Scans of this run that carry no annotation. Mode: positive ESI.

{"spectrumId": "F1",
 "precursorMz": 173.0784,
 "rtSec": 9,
 "mzs": [78.997, 84.961, 97.010, 102.970, 124.976, 125.003, 133.979, 134.941, 134.980, 138.963, 142.985, 143.983, 156.964, 170.966],
 "intensities": [12.7, 30.5, 14.3, 16.7, 19.0, 12.6, 34.8, 12.7, 10.2, 9.0, 100.0, 11.8, 35.4, 16.4]}

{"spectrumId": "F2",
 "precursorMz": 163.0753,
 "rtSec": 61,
 "mzs": [84.961, 94.990, 103.994, 105.041, 133.980, 134.980, 142.985, 143.983, 154.960],
 "intensities": [5.2, 5.6, 7.2, 4.9, 55.4, 9.2, 100.0, 11.0, 5.6]}

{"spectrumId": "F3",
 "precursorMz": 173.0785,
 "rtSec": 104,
 "mzs": [78.997, 84.959, 96.991, 97.007, 102.970, 122.020, 124.971, 133.980, 134.940, 142.984, 143.983, 152.953, 156.968, 170.962],
 "intensities": [8.7, 39.7, 8.2, 15.1, 10.4, 11.4, 8.2, 33.9, 18.7, 100.0, 12.5, 16.7, 29.5, 13.0]}

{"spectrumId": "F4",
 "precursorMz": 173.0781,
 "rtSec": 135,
 "mzs": [84.961, 88.954, 97.006, 102.971, 106.993, 120.977, 124.975, 125.003, 133.981, 138.950, 142.985, 154.958, 156.971, 170.965],
 "intensities": [58.0, 29.9, 32.1, 17.6, 21.4, 16.4, 28.8, 18.3, 54.9, 18.7, 100.0, 16.7, 42.5, 19.7]}

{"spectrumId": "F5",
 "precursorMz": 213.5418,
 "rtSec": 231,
 "mzs": [84.961, 92.049, 102.970, 108.045, 133.979, 142.985, 156.012, 158.930, 161.048, 170.053, 193.947, 197.010, 198.019, 212.034],
 "intensities": [81.1, 33.2, 17.8, 100.0, 41.8, 76.2, 32.0, 21.7, 33.4, 54.9, 42.9, 19.3, 27.3, 90.5]}

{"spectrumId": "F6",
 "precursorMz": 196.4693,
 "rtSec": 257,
 "mzs": [97.010, 106.992, 107.049, 120.954, 125.000, 135.045, 138.955, 156.974, 170.964, 174.982, 175.977, 176.980, 192.985, 193.944],
 "intensities": [3.7, 7.8, 7.7, 4.9, 6.0, 9.2, 6.6, 28.1, 13.3, 100.0, 5.3, 5.8, 9.3, 5.0]}

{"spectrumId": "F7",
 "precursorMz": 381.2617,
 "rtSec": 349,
 "mzs": [171.064, 173.079, 296.875, 309.908, 331.215, 332.895, 381.262],
 "intensities": [36.0, 12.0, 6.7, 6.6, 7.2, 5.1, 100.0]}

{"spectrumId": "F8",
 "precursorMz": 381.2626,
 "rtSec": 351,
 "mzs": [171.063, 173.078, 330.384, 381.262],
 "intensities": [35.8, 8.2, 4.8, 100.0]}

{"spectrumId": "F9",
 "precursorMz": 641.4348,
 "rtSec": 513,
 "mzs": [322.868, 362.856, 460.837, 641.439],
 "intensities": [6.7, 5.5, 7.3, 100.0]}

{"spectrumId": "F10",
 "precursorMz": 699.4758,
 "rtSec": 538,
 "mzs": [117.093, 158.968, 226.951, 699.480],
 "intensities": [4.8, 8.1, 31.4, 100.0]}

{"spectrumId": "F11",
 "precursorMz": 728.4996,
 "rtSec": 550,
 "mzs": [480.834, 482.797, 500.805, 550.774, 618.771, 725.494, 725.835, 726.174, 728.504],
 "intensities": [6.5, 5.2, 5.4, 8.3, 6.4, 6.1, 12.4, 10.1, 100.0]}

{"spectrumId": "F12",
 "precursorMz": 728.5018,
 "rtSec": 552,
 "mzs": [320.860, 390.859, 480.825, 550.766, 618.770, 725.501, 725.827, 726.170, 728.498],
 "intensities": [6.2, 5.6, 4.8, 4.8, 5.3, 6.7, 8.3, 7.6, 100.0]}

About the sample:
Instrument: impact
Sample: run type: blank; method: C18 RP-UHPLC, positive mode, Bruker Maxis Impact
Study: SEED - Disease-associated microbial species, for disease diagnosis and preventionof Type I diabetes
